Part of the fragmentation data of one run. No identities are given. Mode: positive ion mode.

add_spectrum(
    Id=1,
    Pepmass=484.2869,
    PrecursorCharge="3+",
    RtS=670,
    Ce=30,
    m_z=np.array([110.036, 133.086, 177.112, 193.050, 281.102, 110.538, 325.129, 237.076, 149.023, 369.155, 339.173, 176.076, 221.139, 317.160, 295.147, 198.089, 361.186, 413.181, 347.686, 369.699, 102.067, 273.133]),
    abundance=np.array([100, 47, 19, 17, 17, 14, 12, 11, 10, 10, 10, 9, 8, 8, 7, 7, 7, 7, 6, 6, 6, 5])
)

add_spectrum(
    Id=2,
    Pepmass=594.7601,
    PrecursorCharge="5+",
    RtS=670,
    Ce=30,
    m_z=np.array([207.065, 221.139, 243.152, 265.165, 283.176, 577.288, 309.191, 327.203, 251.665, 221.640, 229.652, 415.255, 371.229, 243.653, 353.218, 285.516, 212.133, 219.123, 273.678, 208.069, 397.243, 578.290]),
    abundance=np.array([100, 87, 37, 27, 21, 18, 16, 14, 14, 13, 12, 11, 10, 10, 10, 9, 9, 9, 9, 9, 8, 8])
)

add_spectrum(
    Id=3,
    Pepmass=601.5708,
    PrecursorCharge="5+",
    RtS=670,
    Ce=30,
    m_z=np.array([221.139, 243.151, 597.871, 597.619, 265.165, 251.665, 598.121, 221.640, 273.679, 229.652, 299.140, 283.176, 243.651, 309.191, 207.639, 353.218, 300.191, 295.691, 723.448, 327.202, 679.413, 270.841]),
    abundance=np.array([100, 42, 42, 27, 25, 25, 20, 20, 19, 19, 19, 17, 15, 15, 14, 14, 13, 13, 12, 10, 10, 10])
)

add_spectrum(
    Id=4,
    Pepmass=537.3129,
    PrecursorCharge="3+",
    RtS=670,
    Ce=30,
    m_z=np.array([237.076, 193.050, 133.086, 149.024, 177.112, 221.139, 238.079, 281.102, 199.126, 194.053, 687.433, 124.081, 251.664, 229.651, 243.151]),
    abundance=np.array([100, 66, 51, 27, 27, 13, 11, 8, 6, 6, 5, 5, 5, 5, 4])
)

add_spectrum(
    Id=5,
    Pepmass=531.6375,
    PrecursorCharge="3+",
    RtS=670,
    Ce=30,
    m_z=np.array([237.076, 133.086, 193.050, 177.112, 149.024, 110.036, 221.139, 238.079, 199.125, 281.102, 155.099, 124.081, 243.152, 229.653, 131.071, 194.053, 146.094, 251.664, 265.165, 117.091]),
    abundance=np.array([100, 60, 46, 32, 21, 20, 17, 11, 11, 8, 8, 8, 7, 5, 5, 5, 5, 4, 4, 4])
)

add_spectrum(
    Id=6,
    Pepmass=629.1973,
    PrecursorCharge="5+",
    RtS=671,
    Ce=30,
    m_z=np.array([221.139, 625.994, 626.194, 622.589, 625.794, 622.789, 243.152, 251.665, 265.165, 626.394, 229.652, 273.678, 295.691, 622.990, 629.199, 221.640, 622.388, 283.176, 738.222, 626.595, 309.191, 716.201]),
    abundance=np.array([100, 98, 75, 51, 42, 38, 36, 27, 27, 27, 27, 22, 21, 20, 18, 17, 17, 16, 14, 14, 14, 14])
)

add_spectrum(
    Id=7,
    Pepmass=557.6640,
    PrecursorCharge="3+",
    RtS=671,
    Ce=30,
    m_z=np.array([237.076, 193.050, 133.086, 149.023, 177.112, 238.079, 709.446, 221.138, 194.053, 281.102, 709.946, 700.931, 199.125, 731.458, 701.433, 251.665, 325.129]),
    abundance=np.array([100, 73, 43, 25, 19, 12, 10, 9, 7, 7, 7, 6, 5, 5, 4, 4, 4])
)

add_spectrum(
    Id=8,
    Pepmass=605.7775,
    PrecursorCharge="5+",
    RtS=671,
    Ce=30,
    m_z=np.array([221.139, 602.373, 602.573, 480.212, 602.173, 243.151, 265.165, 587.285, 599.169, 602.774, 605.779, 251.665, 229.653, 598.968, 283.176, 598.765, 309.190, 219.123, 299.140, 273.680, 327.201, 353.218]),
    abundance=np.array([100, 68, 51, 42, 36, 30, 28, 28, 26, 25, 24, 21, 21, 20, 20, 19, 18, 17, 16, 16, 15, 15])
)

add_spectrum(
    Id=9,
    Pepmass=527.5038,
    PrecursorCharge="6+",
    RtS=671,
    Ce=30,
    m_z=np.array([221.138, 237.076, 243.152, 265.164, 251.665, 283.176, 327.200, 229.652, 466.933, 281.101, 309.192, 273.678, 221.640, 472.608, 238.079, 665.419, 243.653, 325.128, 415.254, 353.217, 369.154, 608.385]),
    abundance=np.array([100, 89, 47, 32, 19, 19, 18, 17, 17, 17, 16, 15, 14, 13, 11, 11, 10, 10, 10, 10, 9, 9])
)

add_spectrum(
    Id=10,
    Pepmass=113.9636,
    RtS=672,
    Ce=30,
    m_z=np.array([97.427, 97.420, 100.168, 64.237]),
    abundance=np.array([100, 41, 20, 19])
)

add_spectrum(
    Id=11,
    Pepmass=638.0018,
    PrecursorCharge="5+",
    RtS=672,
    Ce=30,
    m_z=np.array([221.138, 634.800, 634.998, 634.599, 635.199, 631.393, 631.595, 243.152, 265.165, 631.193, 251.665, 229.652, 635.397, 638.007, 273.678, 631.790, 309.191, 283.174, 317.704, 221.641, 295.691, 353.218]),
    abundance=np.array([100, 98, 84, 56, 52, 44, 38, 32, 25, 24, 23, 22, 22, 21, 18, 17, 17, 17, 14, 14, 14, 13])
)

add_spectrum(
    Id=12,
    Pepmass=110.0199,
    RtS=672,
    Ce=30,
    m_z=np.array([51.344, 97.426, 71.949, 79.190, 51.306, 55.952, 68.998, 61.872]),
    abundance=np.array([100, 95, 92, 89, 84, 82, 81, 81])
)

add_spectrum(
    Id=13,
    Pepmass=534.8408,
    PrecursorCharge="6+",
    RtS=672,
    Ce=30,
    m_z=np.array([221.139, 243.151, 265.164, 283.175, 229.652, 237.076, 251.664, 221.640, 353.219, 327.202, 285.515, 273.677, 309.191, 371.227, 397.243, 300.191, 270.839, 243.652, 415.254, 635.385, 459.279, 317.705]),
    abundance=np.array([100, 40, 32, 27, 22, 19, 19, 19, 16, 15, 14, 14, 13, 12, 11, 11, 11, 11, 11, 10, 10, 9])
)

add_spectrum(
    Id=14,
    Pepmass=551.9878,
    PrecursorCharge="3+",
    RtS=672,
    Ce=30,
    m_z=np.array([237.076, 193.049, 133.086, 149.023, 177.112, 221.139, 281.102, 238.079, 199.125, 124.081, 709.446, 155.099, 700.932, 325.129, 251.665, 229.652, 273.678, 369.155, 131.070, 207.639]),
    abundance=np.array([100, 56, 54, 26, 25, 14, 13, 11, 8, 6, 5, 5, 5, 5, 4, 4, 4, 4, 4, 4])
)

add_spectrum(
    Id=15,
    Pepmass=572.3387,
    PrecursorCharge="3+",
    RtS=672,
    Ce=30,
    m_z=np.array([237.076, 193.049, 133.086, 149.023, 177.112, 731.458, 238.079, 221.138, 281.102, 194.053, 731.960, 753.472, 199.125, 124.081, 722.946, 229.652, 251.665, 325.128, 131.070, 243.152, 723.445]),
    abundance=np.array([100, 88, 50, 34, 24, 12, 10, 10, 8, 8, 8, 6, 6, 6, 6, 5, 5, 4, 4, 4, 4])
)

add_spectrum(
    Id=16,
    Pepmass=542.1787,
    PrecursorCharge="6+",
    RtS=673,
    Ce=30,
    m_z=np.array([237.076, 243.151, 265.165, 229.652, 251.665, 283.175, 273.677, 536.672, 635.390, 353.216, 317.705, 291.190, 295.691, 300.192, 238.080, 327.200, 591.363, 537.317, 270.839, 397.243, 536.508, 243.653]),
    abundance=np.array([100, 58, 46, 38, 37, 29, 29, 26, 22, 20, 20, 19, 19, 19, 19, 19, 18, 17, 17, 17, 17, 17])
)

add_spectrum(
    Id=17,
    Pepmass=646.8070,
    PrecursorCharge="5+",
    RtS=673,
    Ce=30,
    m_z=np.array([643.604, 643.804, 643.404, 640.199, 644.005, 243.151, 646.811, 640.399, 265.165, 644.203, 229.652, 640.000, 251.665, 640.599, 283.175, 273.678, 327.201, 353.217, 760.228, 309.191, 339.718, 295.690]),
    abundance=np.array([100, 85, 57, 44, 42, 42, 31, 29, 25, 24, 24, 23, 20, 20, 18, 18, 14, 14, 14, 13, 12, 12])
)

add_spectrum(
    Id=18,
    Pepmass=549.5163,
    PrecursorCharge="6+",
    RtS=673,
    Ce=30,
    m_z=np.array([243.152, 265.165, 229.652, 251.665, 283.175, 273.678, 353.217, 295.692, 544.010, 327.202, 309.192, 635.390, 285.516, 543.838, 652.411, 371.227, 270.841, 547.334, 243.654, 237.076, 314.867, 317.705]),
    abundance=np.array([100, 77, 62, 49, 46, 42, 40, 35, 34, 32, 30, 30, 29, 28, 28, 28, 27, 27, 26, 26, 26, 26])
)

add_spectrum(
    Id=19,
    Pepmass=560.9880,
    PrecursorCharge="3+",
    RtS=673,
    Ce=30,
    m_z=np.array([237.076, 133.086, 193.050, 177.112, 149.023, 221.139, 238.079, 199.125, 281.102, 124.081, 243.151, 155.099, 117.091, 194.053, 229.652]),
    abundance=np.array([100, 55, 52, 27, 25, 15, 11, 9, 9, 7, 6, 5, 4, 4, 4])
)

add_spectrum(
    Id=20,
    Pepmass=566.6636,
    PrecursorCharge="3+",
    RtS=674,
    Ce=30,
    m_z=np.array([237.076, 193.050, 133.086, 149.024, 177.112, 221.139, 238.079, 281.102, 199.125, 731.460, 124.081, 243.152, 325.128, 251.665, 229.652]),
    abundance=np.array([100, 51, 48, 23, 22, 13, 11, 10, 8, 7, 6, 5, 5, 5, 5])
)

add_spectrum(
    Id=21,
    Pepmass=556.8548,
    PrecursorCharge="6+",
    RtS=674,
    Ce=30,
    m_z=np.array([237.076, 243.152, 229.652, 265.165, 251.665, 709.447, 283.175, 273.677, 295.691, 309.192, 285.516, 551.178, 551.346, 281.102, 353.217, 551.990, 551.516, 270.841, 635.388, 327.202, 516.636, 300.192]),
    abundance=np.array([100, 52, 39, 34, 29, 25, 24, 21, 21, 21, 20, 20, 19, 19, 18, 18, 17, 16, 16, 16, 15, 14])
)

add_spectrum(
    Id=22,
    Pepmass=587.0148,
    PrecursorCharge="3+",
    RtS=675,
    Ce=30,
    m_z=np.array([237.076, 193.050, 133.086, 149.023, 177.112, 753.472, 238.079, 221.139, 753.973, 281.102, 744.958, 581.340, 194.053, 199.125, 124.081, 325.129, 251.665]),
    abundance=np.array([100, 62, 40, 22, 18, 11, 11, 9, 8, 7, 6, 5, 5, 5, 4, 4, 4])
)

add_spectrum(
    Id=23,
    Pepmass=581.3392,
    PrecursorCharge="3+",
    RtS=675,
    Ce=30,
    m_z=np.array([237.076, 193.050, 133.086, 149.023, 177.112, 221.138, 238.079, 281.102, 199.125, 753.472, 194.053, 251.665, 325.128, 229.652, 243.152, 124.081, 131.070, 753.973, 155.099, 369.155]),
    abundance=np.array([100, 55, 46, 24, 24, 11, 10, 10, 7, 6, 6, 5, 5, 5, 5, 5, 4, 4, 4, 4])
)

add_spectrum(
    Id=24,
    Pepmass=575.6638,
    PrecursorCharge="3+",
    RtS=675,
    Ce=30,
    m_z=np.array([237.076, 133.086, 193.050, 177.112, 149.023, 221.139, 238.079, 281.102, 199.125, 124.081, 155.099, 243.152, 131.070, 146.094, 265.165, 251.665, 229.652, 134.089, 194.053, 175.097, 325.128]),
    abundance=np.array([100, 75, 50, 38, 24, 19, 14, 11, 11, 10, 8, 8, 6, 6, 5, 5, 5, 5, 5, 5, 4])
)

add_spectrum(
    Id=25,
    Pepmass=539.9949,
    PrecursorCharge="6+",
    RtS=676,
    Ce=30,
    m_z=np.array([486.304, 237.076, 504.314, 243.152, 281.102, 337.253, 265.164, 325.128, 283.176, 327.201, 369.155, 309.193, 371.228, 522.326, 319.242, 243.653, 229.651, 635.390, 353.216, 503.303, 222.141, 415.256]),
    abundance=np.array([100, 100, 53, 50, 48, 45, 40, 37, 37, 26, 23, 22, 21, 20, 19, 15, 13, 13, 13, 12, 12, 12])
)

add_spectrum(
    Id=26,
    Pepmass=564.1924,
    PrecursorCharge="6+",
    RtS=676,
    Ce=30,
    m_z=np.array([243.152, 265.165, 283.175, 251.664, 273.678, 327.201, 309.191, 353.217, 285.516, 558.685, 371.228, 237.076, 635.389, 270.840, 415.255, 558.851, 300.191, 547.336, 558.517, 243.653, 503.308, 459.280]),
    abundance=np.array([100, 68, 43, 36, 34, 32, 32, 29, 29, 28, 27, 25, 24, 23, 21, 21, 21, 20, 20, 19, 18, 17])
)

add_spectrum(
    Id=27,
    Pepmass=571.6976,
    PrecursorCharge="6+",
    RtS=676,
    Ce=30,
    m_z=np.array([237.076, 243.152, 265.165, 281.102, 566.023, 531.310, 251.665, 283.176, 566.188, 309.191, 273.678, 731.459, 327.202, 568.695, 295.691, 652.411, 565.856, 568.861, 531.644, 317.704, 353.217, 325.129]),
    abundance=np.array([100, 57, 35, 32, 32, 30, 30, 27, 26, 23, 23, 22, 21, 19, 18, 17, 17, 17, 17, 16, 16, 16])
)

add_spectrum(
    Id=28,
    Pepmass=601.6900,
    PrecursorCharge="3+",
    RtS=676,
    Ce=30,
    m_z=np.array([237.076, 193.050, 133.086, 149.023, 177.112, 775.486, 238.079, 281.102, 221.139, 775.986, 596.015, 766.972, 194.053, 199.125, 601.691, 325.129, 251.665, 596.348]),
    abundance=np.array([100, 57, 39, 22, 19, 13, 10, 9, 8, 8, 6, 5, 5, 5, 4, 4, 4, 4])
)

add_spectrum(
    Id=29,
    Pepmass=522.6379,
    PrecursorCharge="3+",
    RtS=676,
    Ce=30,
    m_z=np.array([110.036, 133.086, 177.112, 193.049, 281.102, 221.139, 149.024, 325.129, 237.076, 110.538, 199.125, 369.155, 176.076, 124.081, 198.089, 155.099, 131.070, 146.094, 154.062, 383.200, 175.097, 413.181]),
    abundance=np.array([100, 67, 31, 24, 18, 17, 16, 15, 15, 13, 10, 9, 9, 8, 8, 7, 6, 5, 5, 5, 4, 4])
)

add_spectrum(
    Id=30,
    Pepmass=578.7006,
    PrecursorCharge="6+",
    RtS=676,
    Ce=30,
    m_z=np.array([243.152, 265.165, 560.407, 573.360, 573.193, 251.665, 273.677, 283.175, 353.217, 652.413, 573.026, 573.524, 309.191, 327.202, 317.705, 635.389, 243.654, 270.840, 285.516, 295.692, 679.415, 576.199]),
    abundance=np.array([100, 73, 66, 62, 51, 49, 43, 42, 37, 34, 34, 32, 31, 31, 30, 30, 29, 29, 29, 28, 28, 27])
)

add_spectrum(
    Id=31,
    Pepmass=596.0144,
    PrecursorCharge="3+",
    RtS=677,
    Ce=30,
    m_z=np.array([237.076, 133.086, 193.050, 177.112, 149.023, 221.139, 281.102, 199.125, 238.079, 124.081, 775.485, 243.151, 155.099, 229.652, 131.070, 146.094, 251.664, 325.129, 265.166, 194.053, 283.174, 775.986]),
    abundance=np.array([100, 68, 47, 35, 21, 18, 15, 11, 11, 9, 7, 7, 7, 6, 6, 6, 6, 5, 5, 5, 5, 5])
)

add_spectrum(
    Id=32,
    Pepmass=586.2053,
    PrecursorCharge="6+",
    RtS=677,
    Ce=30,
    m_z=np.array([243.152, 251.665, 265.165, 580.531, 283.175, 580.697, 309.192, 273.678, 281.102, 327.202, 353.217, 583.369, 285.515, 652.409, 753.471, 295.691, 580.862, 300.192, 397.244, 583.536, 415.254, 545.984]),
    abundance=np.array([100, 70, 69, 62, 52, 51, 46, 42, 40, 40, 37, 35, 34, 33, 33, 32, 30, 30, 30, 28, 28, 28])
)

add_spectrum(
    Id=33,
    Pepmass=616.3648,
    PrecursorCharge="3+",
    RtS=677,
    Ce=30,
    m_z=np.array([237.076, 193.050, 133.086, 149.023, 177.112, 797.498, 238.079, 797.999, 221.139, 281.102, 616.367, 610.691, 611.026, 199.125, 788.986, 194.053, 251.665, 229.652, 325.129, 369.155]),
    abundance=np.array([100, 65, 40, 24, 19, 15, 10, 10, 10, 9, 8, 7, 6, 6, 5, 5, 5, 5, 5, 5])
)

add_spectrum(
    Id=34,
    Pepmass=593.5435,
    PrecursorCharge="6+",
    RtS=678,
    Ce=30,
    m_z=np.array([587.871, 588.036, 265.165, 251.664, 590.707, 590.873, 283.175, 588.204, 591.040, 309.192, 327.201, 273.678, 679.420, 371.228, 591.366, 587.706, 353.217, 652.415, 285.516, 588.372, 415.255, 317.705]),
    abundance=np.array([100, 93, 90, 75, 72, 69, 60, 54, 54, 50, 44, 43, 41, 39, 39, 38, 36, 36, 35, 35, 35, 35])
)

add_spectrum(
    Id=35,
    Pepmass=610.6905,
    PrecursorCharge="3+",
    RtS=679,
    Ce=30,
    m_z=np.array([133.086, 237.076, 177.112, 193.050, 221.138, 149.023, 281.102, 199.125, 238.079, 243.152, 146.094, 131.070, 155.099, 229.652, 251.665, 265.165, 325.129, 134.089, 283.175, 175.097, 168.107, 178.116]),
    abundance=np.array([100, 97, 55, 49, 29, 24, 20, 15, 15, 11, 11, 9, 9, 9, 8, 7, 7, 7, 6, 6, 6, 5])
)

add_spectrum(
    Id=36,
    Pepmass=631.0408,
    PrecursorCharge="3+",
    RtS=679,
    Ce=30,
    m_z=np.array([237.076, 193.050, 133.086, 149.023, 177.112, 238.079, 281.102, 820.012, 819.512, 221.139, 625.701, 194.053, 325.128, 199.125, 820.515, 369.155, 811.499, 625.366, 251.665, 229.652, 631.042]),
    abundance=np.array([100, 58, 37, 23, 20, 13, 11, 11, 10, 9, 7, 6, 5, 5, 5, 4, 4, 4, 4, 4, 4])
)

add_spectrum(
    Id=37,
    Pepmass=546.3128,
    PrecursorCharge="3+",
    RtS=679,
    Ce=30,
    m_z=np.array([133.086, 177.112, 193.050, 281.102, 237.076, 149.023, 221.139, 325.129, 124.081, 176.076, 199.125, 369.155, 198.089, 131.070, 117.091, 146.094, 155.099, 243.152, 117.055, 134.089, 265.164, 168.107]),
    abundance=np.array([100, 47, 30, 28, 28, 27, 19, 19, 12, 12, 12, 11, 9, 9, 8, 8, 7, 7, 6, 6, 6, 5])
)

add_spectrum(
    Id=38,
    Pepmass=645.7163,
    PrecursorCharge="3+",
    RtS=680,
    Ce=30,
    m_z=np.array([237.076, 193.049, 133.086, 149.023, 177.112, 841.523, 645.716, 221.138, 281.102, 238.079, 640.041, 842.026, 199.125, 325.128, 640.375, 842.527, 194.053, 251.664, 369.154, 229.652]),
    abundance=np.array([100, 67, 42, 23, 21, 14, 11, 10, 10, 10, 9, 8, 6, 5, 5, 5, 5, 4, 4, 4])
)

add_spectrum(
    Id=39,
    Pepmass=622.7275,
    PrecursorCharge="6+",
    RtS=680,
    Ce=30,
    m_z=np.array([468.213, 605.297, 587.286, 301.155, 299.139, 624.310, 620.225, 617.388, 617.551, 620.060, 414.179, 265.165, 620.389, 498.224, 617.223, 466.197, 499.228, 305.150, 464.219, 309.191, 482.233, 283.174]),
    abundance=np.array([100, 77, 39, 34, 33, 28, 28, 27, 21, 20, 19, 19, 17, 17, 16, 16, 15, 15, 13, 12, 11, 11])
)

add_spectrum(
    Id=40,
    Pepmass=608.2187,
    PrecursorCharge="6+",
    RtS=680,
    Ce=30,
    m_z=np.array([304.174, 303.170, 305.150, 306.154, 265.164, 591.360, 283.175, 251.665, 287.139, 309.191, 327.202, 353.217, 288.142, 483.217, 602.711, 285.515, 415.256, 319.166, 605.383, 295.692, 602.543, 250.490]),
    abundance=np.array([100, 91, 48, 42, 40, 30, 25, 24, 24, 21, 20, 20, 20, 18, 17, 17, 16, 16, 16, 15, 14, 14])
)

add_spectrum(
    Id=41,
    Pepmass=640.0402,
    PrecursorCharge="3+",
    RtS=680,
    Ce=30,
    m_z=np.array([237.076, 133.086, 193.049, 177.112, 221.139, 149.023, 281.102, 199.125, 229.652, 238.079, 243.151, 146.094, 841.524, 155.099, 265.164, 251.664, 842.025, 325.127, 273.678, 207.638, 175.096, 369.154]),
    abundance=np.array([100, 62, 47, 38, 24, 19, 14, 11, 10, 9, 9, 8, 7, 7, 7, 7, 6, 5, 5, 5, 5, 5])
)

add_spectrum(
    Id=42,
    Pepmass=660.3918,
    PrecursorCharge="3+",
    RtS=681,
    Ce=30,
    m_z=np.array([237.076, 193.050, 149.023, 177.112, 238.079, 281.102, 221.138, 864.038, 660.394, 863.537, 655.051, 194.053, 654.717, 325.128, 229.652, 864.540, 251.665]),
    abundance=np.array([100, 57, 22, 19, 13, 11, 10, 10, 9, 9, 7, 7, 6, 5, 4, 4, 4])
)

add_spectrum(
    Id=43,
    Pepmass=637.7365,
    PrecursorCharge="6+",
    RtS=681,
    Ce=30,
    m_z=np.array([265.165, 635.067, 634.899, 634.734, 283.175, 632.061, 309.190, 327.201, 353.217, 635.394, 371.230, 273.679, 295.691, 631.895, 397.244, 285.516, 300.191, 415.254, 632.392, 723.440, 270.840, 634.566]),
    abundance=np.array([100, 82, 82, 67, 65, 65, 48, 41, 38, 38, 35, 35, 34, 34, 33, 32, 31, 30, 28, 27, 25, 25])
)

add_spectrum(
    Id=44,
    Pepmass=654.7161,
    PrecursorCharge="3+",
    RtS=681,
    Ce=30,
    m_z=np.array([237.076, 193.050, 177.112, 149.023, 221.139, 238.079, 281.102, 199.125, 289.155, 243.152, 864.037, 146.094, 325.129, 229.652, 155.099, 194.053, 251.665, 265.165, 863.540, 369.153, 273.677, 271.144]),
    abundance=np.array([100, 52, 33, 23, 18, 14, 14, 10, 8, 7, 7, 7, 7, 5, 5, 5, 5, 5, 5, 4, 4, 4])
)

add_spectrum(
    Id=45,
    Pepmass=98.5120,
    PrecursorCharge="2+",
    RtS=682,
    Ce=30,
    m_z=np.array([81.070, 67.768, 87.004, 72.938, 79.055, 57.935, 113.964, 70.066, 131.974, 55.055, 71.049, 90.947, 116.972, 57.034, 91.993, 112.929, 66.723, 76.380]),
    abundance=np.array([100, 92, 39, 33, 31, 25, 18, 18, 15, 12, 12, 10, 10, 10, 10, 8, 7, 7])
)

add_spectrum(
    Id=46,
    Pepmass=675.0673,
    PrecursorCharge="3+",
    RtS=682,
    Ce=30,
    m_z=np.array([237.076, 193.050, 149.023, 177.112, 238.079, 281.102, 675.069, 886.052, 221.138, 669.727, 885.552, 325.128, 194.053, 199.125, 669.394, 229.652, 369.155, 251.665]),
    abundance=np.array([100, 54, 21, 21, 13, 12, 11, 10, 10, 9, 9, 6, 6, 5, 5, 5, 5, 4])
)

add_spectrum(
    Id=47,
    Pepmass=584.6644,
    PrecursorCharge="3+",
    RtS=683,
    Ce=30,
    m_z=np.array([133.086, 177.112, 221.139, 199.125, 124.081, 193.049, 281.102, 149.023, 237.076, 146.094, 155.099, 325.128, 243.151, 131.070, 168.107, 175.096, 265.165, 369.155, 283.175, 134.089, 229.652, 176.076]),
    abundance=np.array([100, 53, 24, 19, 19, 18, 16, 16, 15, 13, 12, 10, 9, 8, 7, 7, 7, 6, 6, 6, 6, 5])
)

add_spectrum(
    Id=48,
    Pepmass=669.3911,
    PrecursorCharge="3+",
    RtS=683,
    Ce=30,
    m_z=np.array([237.076, 193.050, 177.112, 221.139, 149.023, 281.102, 199.125, 238.079, 243.151, 885.550, 251.665, 325.129, 229.652, 155.099, 146.094, 265.165, 283.175, 886.051, 273.678, 175.096, 194.053, 369.156]),
    abundance=np.array([100, 46, 39, 20, 19, 15, 11, 11, 9, 8, 8, 8, 7, 7, 6, 6, 6, 5, 5, 5, 4, 4])
)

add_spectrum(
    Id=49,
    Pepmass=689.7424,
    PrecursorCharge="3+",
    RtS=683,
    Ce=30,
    m_z=np.array([237.076, 193.050, 177.112, 149.023, 689.744, 281.102, 238.079, 221.139, 907.563, 908.065, 684.403, 684.069, 199.125, 229.652, 325.129, 684.737, 369.155, 194.053, 908.565, 251.665, 243.152]),
    abundance=np.array([100, 55, 23, 19, 14, 13, 12, 11, 10, 10, 9, 7, 7, 6, 6, 5, 5, 5, 5, 4, 4])
)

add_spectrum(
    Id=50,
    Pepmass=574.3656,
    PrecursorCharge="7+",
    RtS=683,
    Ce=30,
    m_z=np.array([281.102, 283.176, 371.227, 325.129, 353.216, 327.201, 300.192, 309.191, 369.155, 503.306, 285.516, 415.256, 547.334, 569.789, 635.394, 661.417, 459.281, 295.690, 314.866, 591.362, 679.409, 413.182]),
    abundance=np.array([100, 74, 61, 59, 52, 45, 41, 39, 35, 34, 33, 32, 32, 32, 31, 29, 28, 28, 27, 26, 26, 25])
)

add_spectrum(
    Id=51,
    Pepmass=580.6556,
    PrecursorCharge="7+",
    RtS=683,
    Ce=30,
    m_z=np.array([281.102, 325.128, 283.175, 369.156, 327.201, 309.192, 415.255, 575.646, 295.690, 547.336, 652.410, 353.217, 285.514, 459.282, 371.228, 575.937, 413.180, 740.466, 635.389, 591.356, 784.486, 916.566]),
    abundance=np.array([100, 73, 61, 55, 37, 33, 30, 30, 28, 28, 28, 27, 26, 26, 24, 23, 22, 21, 20, 19, 18, 17])
)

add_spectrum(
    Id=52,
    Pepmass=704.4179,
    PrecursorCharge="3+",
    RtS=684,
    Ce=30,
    m_z=np.array([237.076, 193.049, 149.023, 177.112, 704.419, 238.079, 281.102, 221.139, 699.077, 930.076, 929.576, 698.743, 194.053, 325.128, 199.125, 369.154, 699.412, 251.664, 930.579, 243.151, 155.099]),
    abundance=np.array([100, 56, 24, 23, 18, 14, 14, 10, 10, 10, 8, 7, 6, 6, 6, 6, 5, 5, 4, 4, 4])
)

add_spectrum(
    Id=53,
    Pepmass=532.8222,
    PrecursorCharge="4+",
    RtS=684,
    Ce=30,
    m_z=np.array([237.076, 193.049, 177.112, 149.023, 221.138, 281.102, 199.125, 238.079, 704.753, 325.129, 704.418, 369.154, 155.099, 265.164, 168.107, 194.053, 243.152, 705.086, 413.181, 229.652, 283.175, 929.582]),
    abundance=np.array([100, 80, 39, 30, 19, 15, 13, 12, 10, 10, 10, 9, 9, 7, 7, 6, 6, 6, 5, 5, 5, 5])
)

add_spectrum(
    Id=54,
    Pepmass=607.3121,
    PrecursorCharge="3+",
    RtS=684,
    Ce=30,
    m_z=np.array([166.086, 291.170, 607.312, 148.076, 133.086, 180.102, 273.160, 303.170, 177.112, 305.150, 221.138]),
    abundance=np.array([100, 49, 38, 24, 17, 14, 10, 10, 9, 6, 4])
)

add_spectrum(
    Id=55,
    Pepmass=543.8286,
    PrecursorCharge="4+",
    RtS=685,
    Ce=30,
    m_z=np.array([237.076, 193.049, 177.112, 221.139, 238.079, 719.428, 199.125, 281.102, 719.094, 194.053, 325.129, 243.151, 719.763, 155.099, 713.757, 265.164, 369.154, 713.418, 229.652, 951.584, 251.665]),
    abundance=np.array([100, 74, 35, 17, 14, 12, 10, 9, 8, 8, 7, 6, 6, 6, 5, 5, 5, 5, 4, 4, 4])
)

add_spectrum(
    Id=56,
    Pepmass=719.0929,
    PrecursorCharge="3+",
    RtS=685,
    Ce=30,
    m_z=np.array([237.076, 193.049, 719.094, 149.023, 177.112, 281.102, 238.079, 221.139, 713.753, 325.128, 951.591, 713.419, 952.092, 369.155, 714.088, 199.125, 251.664, 194.053, 243.152, 155.099, 952.591, 229.652]),
    abundance=np.array([100, 54, 24, 22, 22, 21, 13, 12, 12, 10, 9, 9, 9, 6, 6, 6, 5, 5, 5, 5, 5, 4])
)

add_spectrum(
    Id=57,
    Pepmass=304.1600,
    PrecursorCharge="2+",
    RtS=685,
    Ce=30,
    m_z=np.array([148.076, 273.160, 166.086, 291.170, 149.079, 124.076, 274.164]),
    abundance=np.array([100, 34, 26, 11, 8, 7, 5])
)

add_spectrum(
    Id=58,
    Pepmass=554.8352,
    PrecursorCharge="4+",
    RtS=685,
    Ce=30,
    m_z=np.array([237.076, 193.050, 177.112, 221.139, 238.079, 281.102, 199.125, 325.128, 194.053, 734.104, 229.652, 369.155, 251.664, 734.440, 155.099, 733.768, 243.152, 168.107, 265.165, 283.175, 273.677]),
    abundance=np.array([100, 80, 38, 18, 14, 12, 11, 9, 8, 8, 7, 7, 6, 6, 6, 6, 6, 5, 4, 4, 4])
)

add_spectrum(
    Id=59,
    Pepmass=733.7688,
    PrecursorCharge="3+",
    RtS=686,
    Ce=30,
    m_z=np.array([237.076, 193.050, 733.770, 177.112, 281.102, 728.429, 238.079, 325.129, 728.095, 221.139, 974.105, 973.604, 728.762, 369.155, 194.053, 722.426, 199.125, 229.652, 974.605]),
    abundance=np.array([100, 51, 31, 23, 23, 14, 12, 11, 10, 10, 10, 8, 7, 7, 6, 6, 6, 5, 4])
)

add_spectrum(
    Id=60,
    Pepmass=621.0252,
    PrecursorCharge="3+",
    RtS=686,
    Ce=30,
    m_z=np.array([133.086, 177.112, 193.050, 237.076, 281.102, 149.023, 325.128, 221.139, 176.076, 146.094, 369.155, 131.070, 199.125, 175.097, 155.099, 243.152, 615.683, 134.089, 621.027, 168.107, 229.652, 265.165]),
    abundance=np.array([100, 53, 41, 38, 37, 27, 24, 21, 12, 12, 12, 12, 10, 10, 9, 8, 8, 7, 7, 7, 7, 6])
)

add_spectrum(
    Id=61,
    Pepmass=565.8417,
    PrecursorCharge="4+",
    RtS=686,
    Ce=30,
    m_z=np.array([237.076, 193.050, 177.112, 221.139, 238.079, 748.780, 199.125, 281.102, 194.053, 243.152, 325.129, 749.113, 748.446, 229.652, 283.175, 251.665, 369.154, 265.165, 664.415]),
    abundance=np.array([100, 75, 35, 19, 14, 12, 11, 10, 9, 8, 7, 7, 7, 6, 5, 5, 5, 5, 4])
)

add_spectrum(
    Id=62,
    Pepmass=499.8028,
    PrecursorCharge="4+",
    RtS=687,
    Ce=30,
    m_z=np.array([177.112, 281.102, 193.050, 325.128, 221.139, 237.076, 369.154, 176.076, 474.026, 199.125, 149.024, 280.990, 198.089, 431.007, 413.179, 243.151, 283.175, 368.969, 154.062, 482.229, 155.099, 491.541]),
    abundance=np.array([100, 83, 78, 62, 55, 40, 39, 34, 32, 30, 29, 29, 24, 21, 20, 19, 18, 18, 18, 17, 17, 16])
)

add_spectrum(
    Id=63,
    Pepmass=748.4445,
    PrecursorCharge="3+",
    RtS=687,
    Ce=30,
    m_z=np.array([237.076, 193.050, 748.446, 281.102, 177.112, 325.129, 743.104, 238.079, 742.770, 221.139, 743.437, 996.122, 995.619, 369.155, 199.125, 194.053, 996.617, 229.652, 243.151, 251.665, 176.075, 737.100]),
    abundance=np.array([100, 59, 44, 27, 24, 17, 13, 13, 13, 11, 9, 8, 8, 7, 6, 5, 5, 5, 5, 5, 4, 4])
)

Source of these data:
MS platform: Thermo Scientific Q Exactive Plus
